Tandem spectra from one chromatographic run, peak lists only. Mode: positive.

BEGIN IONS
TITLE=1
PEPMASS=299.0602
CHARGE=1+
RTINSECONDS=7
50.9919 255
57.0699 398
62.0523 316
69.0698 352
71.0856 633
79.8999 290
81.0698 418
83.0853 337
84.8876 327
91.9443 298
95.0857 554
97.0647 604
97.1012 536
103.0754 999
117.0907 587
121.1008 468
123.0816 326
149.1331 364
163.1487 473
187.9252 354
203.2527 317
271.1343 358
281.1552 509
END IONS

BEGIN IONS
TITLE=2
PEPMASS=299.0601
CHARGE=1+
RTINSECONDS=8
56.8900 366
69.0698 452
81.0694 454
83.0852 519
85.1011 452
95.0859 903
97.1013 519
103.0751 999
107.0862 490
109.1009 459
117.0912 811
120.0309 386
121.1007 628
232.1727 620
253.1948 821
271.1674 461
284.6860 490
END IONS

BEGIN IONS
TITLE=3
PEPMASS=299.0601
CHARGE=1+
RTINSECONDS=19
57.0697 423
71.0858 631
83.0857 937
85.1013 453
91.0147 393
95.0856 425
97.1012 875
103.0755 999
117.0911 394
119.0851 382
150.1107 379
172.0158 373
209.9104 366
211.0949 378
211.1925 383
213.0111 380
214.2281 374
232.7593 465
253.1968 679
255.9450 359
END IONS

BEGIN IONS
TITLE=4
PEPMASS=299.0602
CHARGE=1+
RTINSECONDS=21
53.0211 332
69.0696 518
71.0858 606
83.0855 811
84.9686 339
85.1011 386
89.0000 341
103.0757 802
106.0877 350
107.0854 352
111.0801 692
117.0909 999
125.0957 365
135.1170 359
246.1565 381
248.9849 344
279.3425 380
286.2370 371
END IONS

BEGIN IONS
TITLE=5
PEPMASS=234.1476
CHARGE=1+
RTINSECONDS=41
216.1010 6
216.1370 6
234.1482 999
END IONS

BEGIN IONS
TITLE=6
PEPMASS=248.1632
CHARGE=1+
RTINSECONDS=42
230.1167 9
248.1639 999
END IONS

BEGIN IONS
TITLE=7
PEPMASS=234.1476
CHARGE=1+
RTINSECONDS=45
216.1010 14
234.1482 999
END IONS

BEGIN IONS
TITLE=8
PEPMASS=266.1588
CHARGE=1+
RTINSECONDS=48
73.0281 12
101.0595 7
103.0387 18
147.0649 12
175.0601 10
248.0903 15
248.1269 19
266.1562 999
END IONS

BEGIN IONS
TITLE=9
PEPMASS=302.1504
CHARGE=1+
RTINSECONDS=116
284.1102 5
284.1864 8
302.1506 999
END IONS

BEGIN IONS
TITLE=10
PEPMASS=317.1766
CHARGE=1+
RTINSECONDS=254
81.0695 19
93.0692 14
95.0849 19
107.0852 17
119.0162 12
121.0642 16
123.1166 38
131.0157 13
135.0800 15
135.1167 12
137.1326 13
153.0901 16
155.0704 11
163.0746 22
163.1478 19
173.1317 39
176.1066 28
177.1100 16
181.0856 27
187.1476 15
229.0877 37
229.1229 12
233.1536 20
243.0977 15
247.0979 17
257.1331 26
271.1003 22
271.1344 24
272.2012 13
273.2043 27
279.2064 14
285.1228 33
299.1000 23
299.1338 31
299.1702 29
317.1812 999
END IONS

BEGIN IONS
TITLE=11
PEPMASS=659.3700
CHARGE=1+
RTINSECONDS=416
470.9431 5
659.3707 999
END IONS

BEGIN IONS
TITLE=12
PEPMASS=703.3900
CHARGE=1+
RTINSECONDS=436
81.8940 6
613.6660 5
703.3965 999
END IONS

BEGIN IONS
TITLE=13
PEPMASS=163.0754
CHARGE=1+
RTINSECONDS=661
91.0539 11
105.0332 892
135.0804 9
145.1010 13
163.0750 999
END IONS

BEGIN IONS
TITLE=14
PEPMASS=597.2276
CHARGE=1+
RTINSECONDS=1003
67.9576 31
68.0532 34
101.0588 42
135.0799 41
137.0954 35
166.8579 35
175.1941 33
176.9406 35
187.1112 40
195.1148 36
201.2418 40
208.7895 46
222.9306 39
230.9711 38
259.8846 36
273.8784 43
287.7748 37
394.9877 42
401.2737 39
423.1036 38
461.3257 37
481.1076 80
511.1512 63
539.1856 108
565.2376 39
597.2234 999
END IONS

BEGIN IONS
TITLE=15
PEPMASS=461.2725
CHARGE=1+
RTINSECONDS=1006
89.0596 449
95.0487 361
95.0851 553
107.0854 472
109.1009 509
121.0648 433
121.1010 615
123.1165 284
129.0547 397
131.0845 295
133.1007 484
135.0810 441
135.1168 600
137.0586 428
137.0958 619
145.1007 348
147.1168 610
149.1319 369
151.1110 529
155.1064 362
161.1324 295
163.1125 429
163.1474 356
167.0709 361
175.1471 408
179.1059 287
189.0901 292
189.1266 530
203.1069 425
205.8235 285
215.1286 379
227.1066 278
229.1416 999
241.1578 296
282.0042 927
443.2335 366
END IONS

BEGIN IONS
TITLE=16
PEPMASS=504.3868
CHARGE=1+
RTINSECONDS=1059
313.2727 14
341.2682 13
413.2885 6
504.3871 999
END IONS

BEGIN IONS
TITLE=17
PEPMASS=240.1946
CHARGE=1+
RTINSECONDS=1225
156.1015 775
240.1953 999
END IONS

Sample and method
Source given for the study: environmental samples
Instrument: LTQ Orbitrap Elite
This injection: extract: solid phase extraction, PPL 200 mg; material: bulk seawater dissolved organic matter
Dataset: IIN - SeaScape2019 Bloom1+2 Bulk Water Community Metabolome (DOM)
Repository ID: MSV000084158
